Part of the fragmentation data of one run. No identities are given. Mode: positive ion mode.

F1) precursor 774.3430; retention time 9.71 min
386.141(418); 387.145(55); 488.207(999); 489.211(184); 598.210(285); 599.210(77); 626.208(85); 627.216(59); 659.280(224); 672.281(99); 700.277(120); 701.284(155); 774.349(736)

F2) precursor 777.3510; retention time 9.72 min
361.081(79); 417.142(166); 491.219(42); 555.135(158); 555.160(48); 629.211(999); 630.216(317); 631.209(51); 662.278(61); 703.284(575); 704.285(250); 777.357(49)

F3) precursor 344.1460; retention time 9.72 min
117.015(132); 134.999(286); 140.001(495); 150.007(135); 151.006(167); 159.003(130); 163.011(140); 172.010(999); 179.996(122); 181.016(193); 198.002(164); 203.026(135); 209.072(114); 211.027(116); 223.015(207); 226.048(119); 228.071(169); 265.093(335); 265.103(160); 267.105(114); 270.131(114); 319.062(148)

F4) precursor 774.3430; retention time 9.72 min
386.140(396); 387.143(64); 488.208(999); 489.212(187); 585.200(102); 598.209(296); 599.201(71); 626.212(41); 627.210(49); 659.271(200); 672.289(90); 700.279(123); 701.285(112); 774.346(753)

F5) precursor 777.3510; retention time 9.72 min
361.081(92); 417.142(205); 555.139(167); 601.212(46); 629.210(999); 630.216(307); 631.206(59); 661.272(149); 661.294(41); 703.285(696); 704.286(224); 777.350(68)

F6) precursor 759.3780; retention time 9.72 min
318.004(51); 326.118(61); 347.245(50); 399.176(177); 399.188(284); 399.268(70); 453.146(91); 465.146(46); 495.154(170); 496.174(54); 537.175(82); 567.254(54); 579.265(67); 611.227(155); 611.247(369); 612.230(56); 612.256(56); 643.302(999); 644.308(100); 657.323(101); 685.321(161); 697.234(44)

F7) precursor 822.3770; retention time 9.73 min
453.136(42); 462.161(321); 462.182(67); 463.171(66); 463.194(41); 611.243(116); 629.213(63); 643.300(999); 644.297(96); 644.316(148); 657.314(42); 685.297(150); 685.316(416); 686.311(189); 703.288(87); 759.394(76); 760.390(45); 777.368(49)

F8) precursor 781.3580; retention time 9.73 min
305.071(75); 379.146(71); 423.143(233); 495.216(262); 496.219(79); 517.124(105); 549.193(165); 557.152(68); 591.186(74); 591.215(145); 592.214(183); 631.198(86); 632.201(101); 633.211(439); 633.249(92); 634.217(322); 665.276(250); 666.283(92); 706.289(107); 707.292(999); 708.275(93); 781.347(92)

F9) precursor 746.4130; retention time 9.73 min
357.187(71); 383.208(793); 384.207(999); 385.213(975); 386.213(588); 387.138(108); 459.249(73); 460.256(101); 570.259(73); 598.269(50); 672.341(177); 746.402(65)

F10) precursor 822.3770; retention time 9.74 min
462.168(432); 463.161(51); 467.171(42); 504.205(47); 569.228(82); 611.236(215); 629.214(57); 643.301(999); 644.310(249); 685.313(445); 686.317(137); 703.287(198); 759.405(44); 760.384(53); 777.357(61)

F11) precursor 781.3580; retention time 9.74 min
365.074(109); 380.999(181); 423.141(163); 495.220(148); 517.129(187); 549.197(154); 559.149(119); 591.212(558); 605.228(153); 633.210(797); 633.238(364); 634.211(79); 634.236(199); 665.270(88); 665.298(159); 666.307(174); 679.319(97); 707.291(999); 708.281(274); 708.313(110); 709.279(95); 752.474(112)

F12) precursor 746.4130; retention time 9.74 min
357.188(43); 383.208(589); 384.206(999); 385.211(963); 386.215(497); 386.235(68); 387.213(99); 460.257(44); 598.258(48); 631.207(42)

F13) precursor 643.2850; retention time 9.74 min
206.900(80); 223.024(80); 259.093(97); 295.020(103); 297.105(80); 299.129(83); 323.007(90); 323.016(260); 380.688(100); 393.084(157); 399.174(131); 421.088(148); 426.022(166); 453.147(999); 494.392(94); 495.173(243); 515.786(151); 524.209(108); 529.154(94); 541.227(151); 547.280(86); 585.297(83)

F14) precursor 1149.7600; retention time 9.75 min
383.192(195); 383.209(575); 399.174(315); 495.239(195); 659.273(206); 740.025(261); 757.371(239); 789.833(217); 790.361(250); 838.364(206); 933.860(271); 965.083(304); 988.312(206); 1032.132(250); 1042.476(217); 1076.342(467); 1092.048(347); 1092.553(228); 1095.977(206); 1113.531(999); 1115.067(510); 1118.307(206)

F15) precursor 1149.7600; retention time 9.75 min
308.192(395); 384.202(479); 523.450(395); 612.182(395); 658.508(375); 675.487(375); 714.702(375); 800.340(458); 966.854(500); 1038.985(375); 1078.233(375); 1087.436(916); 1093.885(416); 1097.193(999)

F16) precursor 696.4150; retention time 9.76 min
133.089(156); 311.693(180); 337.176(255); 349.145(115); 383.204(999); 384.212(164); 434.456(135); 440.709(241); 472.036(147); 490.247(115); 507.209(115); 521.972(188); 531.255(135); 545.527(147); 546.637(135); 562.956(205); 567.768(119); 651.345(151); 653.372(156); 671.423(151); 674.877(127)

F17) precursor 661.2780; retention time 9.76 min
383.206(999); 384.198(117); 384.216(103); 384.228(51); 472.229(64); 638.897(41)

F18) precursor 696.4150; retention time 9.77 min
146.098(11); 383.207(9); 539.264(7); 598.246(5); 653.141(11); 653.402(5); 674.434(6); 696.424(999)

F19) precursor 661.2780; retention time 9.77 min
221.070(47); 383.206(999); 384.206(195); 384.222(83); 437.243(43); 581.468(62); 638.864(68)

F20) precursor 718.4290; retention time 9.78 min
95.047(6); 124.082(7); 125.090(7); 133.082(9); 261.034(9); 270.186(7); 284.995(12); 290.163(6); 297.115(20); 354.119(7); 384.226(7); 412.088(15); 418.234(7); 435.231(8); 565.935(16); 616.544(6); 636.954(7); 687.313(6); 688.294(7); 691.253(8); 692.219(19); 718.440(999)

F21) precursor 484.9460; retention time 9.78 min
69.073(596); 110.058(335); 113.101(522); 131.042(359); 133.085(343); 162.040(253); 210.116(237); 237.130(261); 240.169(220); 259.188(245); 283.089(999); 286.252(269); 357.159(212); 392.307(261); 404.222(220); 405.246(228); 442.215(212); 445.186(473); 445.276(490); 456.269(498); 479.306(220); 484.950(596)

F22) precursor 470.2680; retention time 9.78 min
105.070(265); 125.058(683); 133.083(245); 167.125(347); 177.098(296); 182.082(296); 233.108(306); 248.127(275); 270.083(306); 295.964(336); 298.121(275); 317.175(601); 364.231(255); 386.267(398); 393.205(387); 403.208(255); 408.202(265); 409.184(255); 409.805(999); 430.205(398); 435.280(265); 470.269(785)

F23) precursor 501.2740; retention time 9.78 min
85.042(379); 110.038(670); 210.094(999); 278.114(341); 293.120(632); 306.135(316); 321.137(341); 322.181(304); 337.652(291); 372.847(493); 378.156(506); 379.952(304); 391.153(304); 419.139(367); 422.215(379); 424.261(304); 428.735(379); 432.035(455); 455.330(316); 461.722(316); 462.165(392); 481.246(304)

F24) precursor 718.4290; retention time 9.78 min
87.047(10); 99.122(10); 124.064(14); 127.112(7); 225.117(7); 296.224(7); 323.225(6); 346.063(9); 360.134(6); 360.179(7); 515.415(8); 526.304(8); 595.973(7); 631.874(7); 647.338(9); 670.634(7); 670.869(10); 670.950(7); 678.426(11); 684.265(7); 700.515(7); 718.438(999)

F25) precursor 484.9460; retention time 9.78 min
89.060(576); 147.106(353); 161.096(329); 198.956(400); 237.112(317); 249.084(376); 278.037(282); 297.100(976); 301.096(282); 305.222(400); 331.122(341); 338.216(376); 351.238(353); 383.113(341); 423.310(517); 428.237(376); 437.893(294); 453.262(317); 453.751(999); 456.271(835); 456.773(294); 484.953(529)

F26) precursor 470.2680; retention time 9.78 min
89.057(281); 97.105(252); 100.009(262); 121.110(407); 123.941(437); 177.111(388); 225.041(407); 245.161(630); 287.157(301); 288.170(262); 289.177(271); 306.863(271); 307.239(281); 309.760(271); 317.077(999); 343.185(262); 371.879(242); 384.205(262); 414.140(271); 416.146(359); 427.365(388); 442.236(262)

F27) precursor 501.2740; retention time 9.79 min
123.088(408); 208.090(365); 210.091(322); 211.088(440); 218.913(311); 247.089(354); 247.151(333); 268.308(344); 302.099(365); 313.196(344); 357.171(311); 359.209(408); 379.176(999); 379.205(902); 385.213(462); 398.128(505); 415.204(387); 455.293(730); 461.222(397); 461.298(462); 485.285(451); 501.267(734)

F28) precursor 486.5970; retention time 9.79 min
127.076(415); 135.127(359); 145.055(192); 177.092(184); 189.046(255); 235.141(503); 257.063(184); 260.172(239); 276.070(184); 277.217(200); 283.081(343); 297.104(335); 299.116(208); 316.189(184); 321.201(327); 365.135(543); 365.154(999); 371.167(215); 442.234(279); 463.264(351); 469.346(551); 484.051(295)

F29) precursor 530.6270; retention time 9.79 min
120.090(423); 144.077(999); 157.025(653); 215.175(480); 247.174(903); 248.104(500); 251.165(538); 291.214(673); 293.206(519); 299.196(442); 316.222(403); 336.674(461); 350.168(461); 399.013(403); 407.768(519); 414.131(403); 456.267(423); 489.242(442); 501.208(596); 501.245(442); 513.195(519); 518.952(423)

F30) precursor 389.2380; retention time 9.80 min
93.073(471); 107.096(490); 136.080(471); 153.045(792); 180.063(471); 189.167(471); 215.191(735); 219.067(377); 219.165(433); 233.082(377); 235.154(415); 264.012(698); 272.108(471); 281.063(377); 303.187(603); 305.171(999); 307.203(377); 315.198(566); 331.164(433); 345.279(415); 346.356(999); 349.214(679)

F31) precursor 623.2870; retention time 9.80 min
121.029(379); 137.097(329); 147.120(303); 249.178(417); 265.116(620); 330.099(316); 343.044(303); 345.177(379); 376.138(303); 454.067(468); 455.261(303); 480.998(784); 508.333(303); 508.498(367); 530.635(367); 543.210(278); 545.316(278); 546.311(303); 547.290(999); 585.645(544); 594.243(443); 605.335(316)

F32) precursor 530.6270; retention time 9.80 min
119.095(587); 128.058(523); 163.153(539); 176.109(809); 184.079(619); 213.070(793); 236.084(793); 260.168(571); 275.145(397); 303.163(523); 329.097(428); 403.039(492); 419.209(666); 471.318(444); 485.174(698); 489.384(872); 490.221(587); 501.302(492); 505.958(397); 508.701(444); 513.985(999); 514.239(444)

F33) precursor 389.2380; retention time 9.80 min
123.084(373); 172.077(426); 185.014(479); 188.050(346); 211.136(453); 214.877(426); 234.193(852); 235.175(386); 244.048(306); 248.135(999); 249.190(333); 260.100(320); 281.101(599); 295.697(373); 325.242(306); 329.235(306); 330.235(399); 330.288(293); 347.262(373); 349.212(700); 373.285(519); 389.238(698)

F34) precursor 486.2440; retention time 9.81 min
117.095(457); 124.080(387); 127.077(332); 131.070(443); 133.086(999); 135.046(443); 138.064(526); 205.164(609); 208.123(539); 240.091(346); 263.078(360); 273.222(470); 300.105(512); 313.129(346); 372.344(360); 392.713(346); 414.264(581); 428.298(457); 450.303(415); 451.279(457); 469.296(526); 469.340(692)

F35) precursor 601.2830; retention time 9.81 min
110.035(342); 144.074(214); 178.136(205); 210.086(999); 210.096(541); 253.152(505); 265.120(351); 279.218(351); 297.826(274); 301.157(214); 309.132(496); 371.178(214); 405.209(214); 407.241(257); 439.697(214); 480.233(265); 481.148(257); 527.291(419); 537.743(240); 562.196(214); 583.314(282); 583.358(222)

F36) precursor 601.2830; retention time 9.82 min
123.039(48); 123.120(101); 133.982(55); 155.099(92); 155.147(92); 161.089(97); 207.105(48); 210.083(214); 214.104(48); 251.217(55); 270.839(48); 279.100(76); 280.198(60); 282.084(60); 313.137(48); 449.299(51); 450.265(62); 514.994(48); 518.171(48); 560.396(48); 574.260(71); 601.284(999)

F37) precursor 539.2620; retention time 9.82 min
83.083(259); 103.074(345); 105.065(567); 135.115(271); 137.096(259); 146.093(296); 163.118(333); 175.103(999); 177.115(555); 197.054(308); 221.127(321); 229.133(493); 271.179(518); 299.039(345); 322.916(271); 351.029(505); 363.145(271); 415.811(345); 480.351(826); 484.421(321); 486.778(296); 498.781(394)

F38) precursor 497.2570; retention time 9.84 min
83.084(52); 98.894(46); 133.090(48); 144.075(54); 225.148(66); 232.969(82); 233.204(48); 258.115(66); 290.193(108); 311.163(70); 325.119(54); 350.174(90); 369.233(46); 381.122(50); 385.119(56); 393.228(54); 416.984(108); 435.232(62); 441.201(78); 465.383(66); 479.433(66); 497.263(999)

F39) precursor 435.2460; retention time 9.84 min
95.087(634); 141.972(378); 161.137(526); 169.088(337); 171.110(284); 171.141(297); 177.031(324); 211.118(378); 212.181(742); 227.208(662); 319.190(378); 326.112(391); 331.297(337); 337.128(432); 337.240(378); 372.652(351); 376.257(405); 377.274(364); 378.241(999); 390.264(688); 400.371(445); 417.298(594)

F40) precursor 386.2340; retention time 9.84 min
181.075(322); 186.084(344); 205.106(999); 217.136(258); 235.119(269); 242.119(301); 248.163(322); 267.128(247); 268.087(236); 270.154(290); 277.140(279); 277.215(365); 285.137(537); 286.165(236); 294.318(258); 295.216(258); 302.103(322); 305.898(322); 310.267(677); 345.218(236); 354.115(333); 359.221(269)

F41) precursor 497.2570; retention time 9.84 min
149.044(452); 177.115(404); 256.134(517); 271.155(452); 289.042(517); 299.313(420); 311.181(614); 323.170(452); 332.894(404); 334.150(517); 353.120(452); 360.964(500); 371.168(999); 372.172(597); 388.180(630); 413.236(484); 451.330(420); 457.072(484); 457.202(452); 457.251(565); 459.284(581); 479.258(807)

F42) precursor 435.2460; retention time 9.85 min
111.117(375); 129.023(562); 138.137(968); 161.133(390); 168.108(531); 196.086(359); 227.217(515); 237.122(562); 237.149(749); 239.158(375); 241.067(500); 257.101(421); 258.126(999); 279.156(624); 282.129(390); 300.294(515); 355.215(546); 375.173(796); 377.232(640); 389.080(390); 397.243(655); 417.257(687)

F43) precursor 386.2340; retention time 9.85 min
95.085(325); 107.087(262); 148.034(287); 157.074(749); 161.097(275); 163.152(350); 182.049(300); 183.101(637); 192.070(312); 200.126(387); 201.090(320); 217.166(337); 224.172(412); 234.112(362); 242.207(275); 247.121(325); 268.148(350); 279.113(312); 283.304(287); 289.228(416); 341.138(437); 345.233(999)

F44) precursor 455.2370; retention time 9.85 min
69.035(116); 105.065(103); 125.096(155); 164.927(112); 183.060(224); 225.081(194); 279.138(121); 296.127(103); 302.222(138); 327.141(999); 328.145(183); 334.088(142); 348.428(112); 354.054(276); 363.266(138); 373.164(129); 373.175(168); 378.147(142); 379.202(306); 411.079(116); 414.262(258); 455.236(181)

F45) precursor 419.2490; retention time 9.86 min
127.038(246); 133.103(335); 135.078(234); 151.069(234); 192.080(369); 219.133(301); 236.067(369); 247.161(369); 264.843(257); 270.084(290); 293.103(324); 304.185(335); 320.189(301); 337.171(346); 351.193(279); 361.267(246); 379.147(380); 383.271(313); 384.255(246); 388.153(391); 419.245(380); 419.255(999)

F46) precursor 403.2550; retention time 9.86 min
109.030(373); 113.095(361); 117.066(301); 123.045(361); 178.025(301); 239.138(289); 257.107(289); 261.156(253); 265.171(421); 266.129(265); 279.158(253); 283.132(265); 286.056(301); 340.224(301); 345.232(241); 346.248(361); 346.264(301); 359.240(518); 362.245(529); 363.169(999); 364.203(301); 392.141(433)

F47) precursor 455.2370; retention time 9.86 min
123.083(98); 163.075(102); 207.072(131); 250.078(102); 253.137(151); 277.156(156); 279.189(151); 303.094(94); 303.206(106); 320.060(94); 324.208(98); 327.143(999); 338.257(115); 339.189(127); 343.125(98); 343.148(237); 397.212(106); 409.270(188); 414.266(168); 415.187(131); 437.419(123); 455.235(123)

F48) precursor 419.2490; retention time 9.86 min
106.075(301); 130.063(301); 147.088(361); 157.107(289); 161.128(433); 206.163(999); 209.158(373); 215.146(530); 224.170(325); 227.150(325); 230.999(421); 261.228(385); 275.069(325); 288.167(325); 289.232(301); 319.196(433); 345.251(542); 348.287(289); 355.228(289); 362.268(301); 379.203(469); 401.278(433)

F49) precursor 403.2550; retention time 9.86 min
79.055(534); 97.068(413); 119.084(396); 127.043(654); 133.098(448); 186.097(396); 186.142(448); 193.986(999); 221.110(689); 268.130(396); 273.106(448); 312.160(482); 316.221(500); 321.231(396); 337.216(758); 345.245(517); 346.279(431); 362.198(500); 363.167(396); 364.248(413); 369.270(534); 385.333(413)

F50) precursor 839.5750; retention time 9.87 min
99.988(98); 177.112(44); 210.095(64); 415.214(46); 416.384(84); 531.248(48); 539.829(46); 540.754(48); 554.184(46); 562.434(52); 565.338(70); 703.368(44); 708.950(48); 718.845(86); 791.029(42); 803.350(52); 818.430(46); 820.771(66); 826.180(62); 826.470(195); 830.061(42); 839.582(999)

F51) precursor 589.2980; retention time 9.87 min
57.040(700); 149.099(600); 213.156(624); 234.146(700); 264.164(525); 321.178(650); 333.216(525); 346.014(550); 356.771(700); 371.184(575); 379.244(600); 384.144(600); 468.259(550); 501.374(925); 502.663(999); 510.226(624); 531.319(600); 531.367(575); 553.109(650); 554.448(749); 571.253(550); 571.468(749)

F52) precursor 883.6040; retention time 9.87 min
160.080(27); 242.997(31); 259.149(25); 363.248(27); 370.131(28); 432.333(70); 485.190(25); 495.114(40); 564.826(25); 595.188(35); 611.320(30); 670.192(25); 724.230(28); 728.049(35); 762.860(54); 766.200(30); 766.467(32); 841.377(58); 844.260(79); 874.974(30); 875.347(51); 883.598(999)

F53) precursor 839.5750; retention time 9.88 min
277.189(28); 297.245(21); 305.161(20); 353.233(129); 368.234(29); 393.173(61); 501.173(23); 504.155(21); 514.751(29); 533.267(21); 544.261(24); 561.562(22); 578.200(23); 646.865(26); 672.564(21); 673.305(35); 710.003(26); 717.993(21); 771.364(27); 798.864(20); 817.589(20); 839.574(999)

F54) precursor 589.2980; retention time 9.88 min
150.132(364); 197.116(631); 211.087(291); 259.165(388); 273.178(303); 274.117(376); 275.106(364); 277.188(485); 300.197(595); 302.208(291); 311.192(267); 341.090(279); 356.172(364); 357.188(364); 379.193(522); 446.324(413); 461.275(267); 483.792(279); 487.348(716); 515.220(328); 531.306(922); 589.300(999)

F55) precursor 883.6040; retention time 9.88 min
354.238(65); 383.214(40); 405.940(33); 561.290(47); 575.697(38); 586.281(34); 588.783(31); 592.984(44); 603.338(33); 652.334(55); 655.038(33); 681.606(33); 701.805(29); 719.322(54); 802.469(46); 816.005(38); 819.014(31); 823.226(32); 825.518(31); 865.306(81); 875.984(66); 883.603(999)

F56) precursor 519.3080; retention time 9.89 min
123.093(558); 140.118(424); 159.092(457); 179.147(346); 231.223(391); 241.822(279); 290.053(279); 292.131(468); 332.790(446); 356.828(480); 363.242(279); 363.291(268); 391.248(614); 415.303(290); 437.187(301); 440.257(279); 444.321(268); 475.366(513); 477.322(480); 489.197(413); 505.302(279); 519.300(999)

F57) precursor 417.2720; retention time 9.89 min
145.094(281); 155.012(371); 195.067(303); 205.096(584); 209.112(292); 210.086(427); 221.116(281); 235.141(999); 263.179(281); 269.236(561); 291.167(314); 306.145(460); 312.183(337); 333.193(382); 340.164(483); 348.986(292); 362.329(371); 368.172(281); 376.231(932); 377.221(573); 387.049(303); 415.450(292)

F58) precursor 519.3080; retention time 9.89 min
125.026(960); 137.099(490); 157.091(647); 207.072(490); 211.165(509); 225.197(529); 271.064(588); 271.171(529); 301.347(470); 343.226(529); 353.141(764); 359.118(647); 389.198(568); 392.290(999); 414.227(647); 431.339(529); 459.172(568); 461.285(548); 498.243(548); 501.327(490); 502.302(548); 510.109(745)

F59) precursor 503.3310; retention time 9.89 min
107.967(109); 141.069(109); 179.120(149); 185.078(136); 205.122(167); 242.940(140); 254.026(109); 255.159(109); 266.173(122); 306.161(186); 322.185(109); 326.128(176); 332.183(113); 357.320(122); 380.126(181); 380.225(113); 380.662(131); 425.263(131); 426.212(113); 435.146(113); 442.317(181); 503.326(999)

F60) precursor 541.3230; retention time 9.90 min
109.105(619); 124.078(375); 132.101(375); 195.065(544); 226.133(507); 315.177(488); 338.142(751); 363.258(469); 368.180(450); 368.274(450); 389.181(582); 412.196(394); 412.364(450); 414.167(657); 414.252(582); 435.317(488); 441.796(999); 463.309(882); 481.376(919); 501.305(488); 516.917(469); 524.417(469)

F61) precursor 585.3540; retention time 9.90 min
106.967(86); 110.039(72); 133.087(72); 191.025(134); 225.143(76); 228.213(86); 249.083(120); 336.287(86); 359.300(82); 363.133(86); 385.211(82); 409.293(82); 410.163(82); 418.138(120); 433.288(93); 442.152(76); 467.232(96); 490.305(86); 550.167(151); 551.340(79); 565.997(155); 585.362(999)

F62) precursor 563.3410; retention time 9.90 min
105.070(61); 137.098(61); 138.123(68); 158.908(66); 167.146(58); 239.228(83); 273.117(68); 297.168(285); 305.201(58); 310.985(136); 380.081(56); 394.167(90); 395.178(63); 489.328(58); 490.152(75); 493.280(66); 505.333(68); 505.351(66); 527.237(68); 527.401(58); 545.334(61); 563.349(999)

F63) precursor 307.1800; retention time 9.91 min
95.088(509); 97.108(331); 98.993(331); 99.031(509); 109.102(391); 123.084(414); 131.077(438); 137.104(331); 145.087(296); 156.881(296); 172.114(450); 173.133(296); 203.182(260); 215.181(355); 221.085(438); 225.083(604); 226.150(521); 236.107(367); 237.148(999); 247.079(284); 263.120(414); 267.040(284)

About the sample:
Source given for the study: cover crops
Preparation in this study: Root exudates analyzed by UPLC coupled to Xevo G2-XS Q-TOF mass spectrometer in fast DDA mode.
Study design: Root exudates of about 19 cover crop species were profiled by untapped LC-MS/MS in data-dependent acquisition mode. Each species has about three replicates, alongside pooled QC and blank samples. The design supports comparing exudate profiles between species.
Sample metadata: material: root exudate
Study: CoverCrop RootExudates LCMS/MS DDA
